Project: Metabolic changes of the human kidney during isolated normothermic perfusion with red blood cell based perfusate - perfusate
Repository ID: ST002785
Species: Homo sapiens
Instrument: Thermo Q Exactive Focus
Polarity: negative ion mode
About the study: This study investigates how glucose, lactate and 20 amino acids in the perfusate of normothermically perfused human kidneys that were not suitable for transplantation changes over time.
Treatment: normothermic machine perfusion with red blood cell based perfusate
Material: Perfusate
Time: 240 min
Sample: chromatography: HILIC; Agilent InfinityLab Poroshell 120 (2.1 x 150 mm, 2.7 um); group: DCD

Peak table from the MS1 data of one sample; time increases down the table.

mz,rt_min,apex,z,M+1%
98.972,1.58,4.5e4,-,-
127.897,1.58,4.2e4,-,-
123.902,1.58,2.7e5,-,-
101.024,1.58,1.3e5,-,-
247.990,1.58,1.2e5,-,-
125.900,1.58,1.0e5,-,-
146.908,1.58,1.0e5,-,-
157.050,1.58,8.9e4,-,-
159.869,1.58,6.7e4,-,-
116.072,1.58,4.5e4,-,-
111.000,1.58,3.2e4,-,-
283.078,1.58,3.2e4,-,-
96.976,1.59,6.0e4,-,-
147.946,1.59,6.0e4,-,-
169.025,1.59,5.5e4,-,-
83.025,1.59,5.1e4,-,-
114.020,1.59,4.8e4,-,-
145.098,1.59,4.7e4,-,-
123.027,1.59,4.5e4,-,-
101.981,1.59,3.7e4,-,-
392.042,1.59,3.0e4,-,-
137.035,1.60,1.1e5,-,-
173.009,1.60,5.4e4,-,-
164.056,1.60,5.2e4,-,-
214.047,1.60,4.5e4,-,-
142.996,1.60,3.5e4,-,-
113.022,1.60,1.3e5,-,-
304.078,1.60,7.1e4,-,-
235.953,1.60,4.3e4,-,-
156.912,1.60,2.9e4,-,-
147.005,1.61,4.5e4,-,-
124.040,1.61,3.2e4,-,-
349.098,1.61,3.1e4,-,-
235.973,1.62,9.9e4,-,-
173.072,1.62,6.5e4,-,-
154.947,1.62,2.9e4,-,-
179.918,1.62,6.7e4,-,-
88.040,1.62,3.7e4,-,-
176.817,1.63,1.4e5,-,-
143.035,1.63,3.8e4,-,-
199.824,1.64,3.5e4,-,-
254.961,1.64,3.1e4,-,-
142.917,1.64,5.0e4,-,-
178.815,1.66,2.2e5,-,-
368.081,1.66,1.3e5,-,-
121.039,1.66,1.0e5,-,-
428.103,1.66,7.7e4,-,-
359.180,1.66,4.3e4,-,-
201.113,1.66,3.0e4,-,-
156.991,1.66,2.7e5,-,-
242.176,1.66,1.1e5,-,-
180.813,1.66,9.5e4,-,-
131.071,1.66,6.6e4,-,-
174.059,1.66,4.8e4,-,-
180.999,1.66,4.6e4,-,-
232.979,1.66,4.5e4,-,-
145.087,1.66,4.1e4,-,-
163.076,1.66,3.3e4,-,-
140.919,1.67,4.9e4,-,-
201.822,1.67,4.3e4,-,-
127.001,1.67,2.3e5,-,-
85.029,1.67,5.8e4,-,-
332.084,1.68,8.5e4,-,-
143.991,1.68,4.2e4,-,-
268.031,1.68,4.1e4,-,-
119.069,1.68,3.4e4,-,-
129.019,1.70,1.8e5,-,-
159.102,1.70,1.7e5,-,-
111.020,1.70,1.1e5,-,-
236.971,1.70,9.6e4,-,-
181.009,1.70,7.5e4,-,-
135.047,1.70,7.0e4,-,-
360.115,1.70,8.5e4,-,-
223.020,1.70,6.8e4,-,-
119.000,1.70,3.4e4,-,-
254.015,1.70,3.3e4,-,-
300.094,1.70,3.1e4,-,-
127.040,1.71,8.7e4,-,-
244.897,1.71,6.4e4,-,-
92.034,1.72,1.0e5,-,-
105.019,1.72,6.3e4,-,-
119.070,1.72,3.1e4,-,-
217.878,1.72,9.2e4,-,-
130.087,1.72,8.8e4,-,-
148.970,1.72,3.8e4,-,-
190.859,1.73,1.7e5,-,-
219.875,1.73,3.8e4,-,-
144.866,1.73,3.4e4,-,-
192.856,1.73,1.1e5,-,-
220.873,1.75,1.2e5,-,-
344.037,1.75,4.9e4,-,-
230.869,1.75,3.3e4,-,-
162.913,1.75,3.1e4,-,-
213.784,1.75,2.8e4,-,-
125.900,1.75,5.0e4,-,-
118.005,1.75,4.5e4,-,-
115.004,1.77,1.7e5,-,-
235.808,1.78,6.1e4,-,-
143.868,1.78,5.8e4,-,-
292.115,1.78,3.3e4,-,-
178.844,1.79,8.4e4,-,-
125.900,1.79,6.0e4,-,-
233.811,1.79,4.4e4,-,-
193.854,1.79,2.5e5,-,-
180.842,1.79,8.4e4,-,-
407.033,1.79,5.7e4,-,-
224.096,1.79,3.0e4,-,-
145.865,1.79,2.9e4,-,-
416.156,1.80,2.7e5,1,23
169.834,1.80,1.8e5,-,-
229.119,1.80,9.9e4,-,-
195.851,1.80,4.7e4,-,-
138.860,1.80,2.9e4,-,-
210.786,1.80,2.8e4,-,-
243.135,1.81,4.3e4,-,-
157.976,1.81,4.1e4,-,-
208.934,1.81,3.4e4,-,-
171.831,1.82,9.5e4,-,-
208.789,1.82,3.8e4,-,-
173.829,1.82,3.3e4,-,-
167.837,1.82,1.6e5,-,-
209.949,1.82,5.3e4,-,-
214.022,1.82,4.3e4,-,-
163.008,1.82,4.0e4,-,-
186.077,1.83,8.4e4,-,-
153.868,1.84,1.7e5,-,-
138.890,1.84,1.0e5,-,-
155.865,1.84,9.5e4,-,-
165.894,1.84,6.4e4,-,-
208.921,1.85,8.8e4,-,-
192.078,1.85,3.5e4,-,-
134.853,1.86,4.7e4,-,-
163.896,1.87,6.9e4,-,-
125.900,1.87,3.3e4,-,-
134.080,1.87,3.1e4,-,-
215.138,1.89,4.2e4,-,-
217.854,1.90,5.7e4,-,-
177.905,1.90,4.8e4,-,-
201.983,1.90,4.5e4,-,-
258.991,1.90,4.4e4,-,-
162.913,1.90,3.9e4,-,-
174.951,1.90,3.5e4,-,-
234.986,1.90,3.3e4,-,-
150.002,1.90,3.0e4,-,-
197.038,1.90,8.6e4,-,-
256.994,1.90,8.4e4,-,-
199.035,1.90,8.3e4,-,-
233.918,1.90,5.7e4,-,-
278.073,1.90,3.7e4,-,-
144.973,1.90,3.4e4,-,-
101.970,1.90,3.4e4,-,-
179.902,1.90,3.3e4,-,-
162.934,1.90,3.0e4,-,-
201.032,1.90,2.9e4,-,-
216.854,1.91,2.7e5,-,-
100.933,1.91,2.1e5,-,-
336.071,1.91,1.1e5,-,-
254.997,1.91,6.1e4,-,-
99.972,1.91,5.7e4,-,-
119.980,1.91,4.7e4,-,-
89.015,1.91,3.6e4,-,-
214.859,1.91,3.0e4,-,-
131.944,1.92,2.5e5,-,-
124.984,1.92,1.4e5,-,-
250.054,1.92,6.8e4,-,-
117.983,1.92,6.6e4,-,-
230.013,1.92,5.6e4,-,-
201.906,1.92,4.4e4,-,-
338.067,1.92,4.3e4,-,-
113.926,1.92,1.3e5,-,-
174.887,1.92,1.3e5,-,-
202.960,1.92,3.7e4,-,-
116.962,1.92,3.4e4,-,-
207.103,1.92,3.0e4,-,-
97.965,1.93,1.6e5,-,-
128.950,1.93,1.1e5,-,-
99.962,1.93,4.7e4,-,-
133.923,1.93,4.5e4,-,-
99.926,1.94,6.5e4,-,-
280.070,1.94,4.8e4,-,-
119.976,1.94,3.1e4,-,-
172.958,1.95,1.9e5,-,-
176.983,1.95,8.4e4,-,-
180.034,1.95,5.9e4,-,-
248.051,1.95,3.3e4,-,-
156.001,1.96,2.3e5,-,-
213.964,1.96,1.6e5,-,-
118.969,1.96,1.0e5,-,-
120.035,1.96,9.7e4,-,-
340.203,1.96,5.7e4,-,-
157.005,1.96,5.4e4,-,-
152.939,1.96,4.6e4,-,-
173.990,1.96,4.4e4,-,-
249.099,1.96,4.4e4,-,-
136.991,1.96,3.5e4,-,-
232.979,1.96,3.0e4,-,-
205.160,1.96,1.5e5,-,-
223.020,1.96,4.6e4,-,-
353.199,1.96,4.3e4,-,-
265.148,1.97,2.7e5,1,12
110.976,1.97,6.3e4,-,-
277.060,1.97,6.1e4,-,-
207.012,1.97,6.1e4,-,-
217.034,1.97,3.5e4,-,-
156.005,1.97,1.0e5,-,-
151.043,1.97,9.2e4,-,-
160.046,1.97,7.3e4,-,-
185.049,1.97,5.5e4,-,-
250.111,1.97,4.5e4,-,-
168.857,1.97,3.0e4,-,-
158.049,1.98,2.3e5,-,-
131.957,1.98,6.1e4,-,-
231.921,1.98,4.9e4,-,-
227.041,1.98,3.8e4,-,-
192.034,1.98,3.5e4,-,-
173.005,1.98,3.1e4,-,-
222.080,1.99,2.1e5,1,13
124.991,1.99,1.6e5,-,-
236.096,1.99,1.3e5,-,-
381.373,1.99,8.2e4,-,-
309.174,1.99,8.0e4,-,-
309.280,1.99,7.5e4,-,-
197.060,1.99,6.6e4,-,-
353.342,1.99,4.8e4,-,-
239.129,1.99,4.7e4,-,-
403.334,1.99,3.9e4,-,-
303.233,1.99,1.9e5,1,22
367.358,1.99,1.8e5,1,28
297.153,1.99,1.7e5,1,22
171.012,1.99,1.1e5,-,-
215.033,1.99,9.5e4,-,-
339.326,1.99,7.9e4,-,-
167.020,1.99,5.9e4,-,-
307.264,1.99,5.1e4,-,-
305.248,1.99,5.1e4,-,-
194.049,1.99,4.9e4,-,-
363.251,1.99,4.2e4,-,-
266.804,1.99,4.2e4,-,-
197.031,1.99,4.1e4,-,-
122.976,1.99,2.9e4,-,-
345.281,2.00,2.6e5,1,23
311.295,2.00,2.5e5,1,25
377.236,2.00,2.4e5,1,16
365.267,2.00,1.5e5,-,-
341.222,2.00,1.4e5,1,17
395.389,2.00,8.8e4,1,33
297.279,2.00,8.3e4,-,-
404.014,2.00,7.9e4,-,-
315.041,2.00,7.3e4,-,-
199.064,2.00,7.2e4,-,-
344.285,2.00,6.8e4,-,-
268.801,2.00,6.7e4,-,-
183.015,2.00,5.2e4,-,-
133.992,2.00,5.2e4,-,-
343.266,2.00,5.2e4,-,-
327.233,2.00,5.0e4,-,-
212.839,2.00,4.4e4,-,-
375.220,2.00,4.3e4,-,-
295.264,2.00,3.5e4,-,-
252.127,2.00,3.3e4,-,-
238.093,2.00,3.1e4,-,-
343.285,2.00,1.6e5,-,-
315.209,2.00,6.8e4,-,-
225.069,2.00,6.8e4,-,-
329.269,2.00,6.2e4,-,-
277.217,2.00,5.5e4,-,-
365.236,2.00,5.5e4,-,-
270.798,2.00,4.8e4,-,-
567.536,2.00,3.6e4,-,-
305.225,2.00,3.5e4,-,-
95.980,2.00,3.3e4,-,-
331.264,2.00,3.0e4,-,-
267.233,2.01,2.1e5,1,22
166.022,2.01,1.1e5,-,-
539.505,2.01,9.2e4,-,-
152.002,2.01,7.4e4,-,-
289.193,2.01,7.3e4,-,-
137.024,2.01,6.1e4,-,-
192.990,2.01,5.9e4,-,-
349.205,2.01,5.7e4,-,-
378.312,2.01,4.5e4,-,-
570.349,2.01,4.5e4,-,-
332.174,2.01,3.4e4,-,-
313.191,2.02,2.0e5,1,19
337.236,2.02,1.8e5,1,19
225.007,2.02,1.8e5,-,-
349.352,2.02,1.5e5,-,-
327.254,2.02,1.5e5,-,-
239.202,2.02,1.5e5,-,-
313.386,2.02,1.4e5,-,-
336.374,2.02,1.4e5,-,-
301.238,2.02,1.3e5,-,-
280.991,2.02,1.2e5,-,-
510.611,2.02,1.2e5,-,-
312.329,2.02,1.1e5,-,-
511.473,2.02,1.1e5,-,-
187.097,2.02,9.2e4,-,-
289.341,2.02,8.2e4,-,-
214.047,2.02,7.7e4,-,-
315.382,2.02,7.1e4,-,-
337.205,2.02,6.5e4,-,-
542.318,2.02,5.5e4,-,-
179.057,2.02,5.0e4,-,-
187.028,2.02,4.8e4,-,-
302.066,2.02,3.9e4,-,-
270.088,2.02,3.5e4,-,-
279.994,2.02,3.3e4,-,-
295.108,2.02,3.1e4,-,-
92.025,2.02,3.1e4,-,-
76.970,2.02,3.0e4,-,-
213.186,2.02,2.2e5,-,-
225.186,2.02,1.4e5,-,-
272.063,2.02,1.4e5,-,-
326.048,2.02,9.3e4,-,-
140.986,2.02,9.2e4,-,-
173.082,2.02,6.6e4,-,-
238.343,2.02,6.5e4,-,-
251.352,2.02,6.4e4,-,-
338.961,2.02,6.3e4,-,-
300.376,2.02,6.0e4,-,-
236.039,2.02,5.6e4,-,-
176.884,2.02,5.2e4,-,-
341.269,2.02,5.0e4,-,-
384.007,2.02,4.7e4,-,-
313.238,2.02,4.6e4,-,-
425.363,2.02,4.4e4,-,-
397.332,2.02,4.4e4,-,-
287.222,2.02,4.3e4,-,-
258.921,2.02,3.3e4,-,-
152.883,2.03,2.5e5,-,-
96.922,2.03,1.7e5,-,-
108.902,2.03,1.1e5,-,-
169.007,2.03,7.8e4,-,-
248.080,2.03,5.2e4,-,-
299.222,2.03,3.6e4,-,-
222.314,2.03,3.3e4,-,-
121.944,2.03,1.7e5,-,-
118.001,2.03,1.7e5,-,-
297.243,2.03,1.6e5,1,22
185.154,2.03,1.6e5,-,-
145.050,2.03,1.4e5,-,-
195.976,2.03,1.3e5,-,-
193.979,2.03,1.1e5,-,-
210.842,2.03,9.1e4,-,-
154.881,2.03,8.4e4,-,-
110.899,2.03,7.5e4,-,-
437.972,2.03,7.3e4,-,-
208.845,2.03,6.8e4,-,-
222.010,2.03,5.9e4,-,-
226.966,2.03,5.3e4,-,-
140.872,2.03,5.0e4,-,-
313.121,2.03,4.5e4,-,-
258.991,2.03,3.5e4,-,-
230.960,2.03,3.4e4,-,-
247.990,2.03,3.2e4,-,-
252.038,2.03,3.1e4,-,-
295.227,2.03,2.9e4,-,-
269.212,2.04,7.9e4,-,-
439.969,2.04,6.3e4,-,-
183.139,2.04,6.2e4,-,-
196.910,2.04,3.3e4,-,-
243.009,2.04,3.1e4,-,-
249.113,2.05,1.8e5,-,-
138.875,2.05,1.0e5,-,-
163.040,2.05,9.1e4,-,-
217.144,2.05,6.1e4,-,-
135.093,2.05,6.0e4,-,-
116.010,2.05,5.5e4,-,-
299.259,2.05,5.3e4,-,-
155.108,2.05,5.3e4,-,-
125.900,2.05,3.6e4,-,-
449.364,2.05,3.1e4,-,-
329.152,2.05,1.8e5,1,20
221.104,2.05,1.6e5,1,12
241.012,2.05,8.1e4,-,-
169.123,2.05,6.3e4,-,-
271.228,2.05,6.0e4,-,-
183.097,2.05,5.7e4,-,-
235.120,2.05,4.8e4,-,-
311.222,2.05,4.4e4,-,-
137.072,2.05,4.2e4,-,-
153.092,2.05,4.0e4,-,-
213.149,2.05,3.5e4,-,-
319.152,2.05,3.4e4,-,-
495.405,2.05,3.1e4,-,-
248.973,2.06,1.6e5,-,-
236.105,2.06,3.6e4,-,-
180.842,2.06,3.5e4,-,-
187.051,2.06,3.5e4,-,-
205.123,2.06,3.1e4,-,-
134.852,2.06,3.0e4,-,-
193.108,2.06,7.3e4,-,-
155.865,2.06,4.7e4,-,-
167.837,2.07,7.2e4,-,-
171.831,2.07,5.3e4,-,-
178.844,2.07,4.2e4,-,-
192.078,2.07,3.5e4,-,-
208.790,2.07,3.1e4,-,-
595.494,2.08,1.0e5,1,48
136.877,2.08,8.9e4,-,-
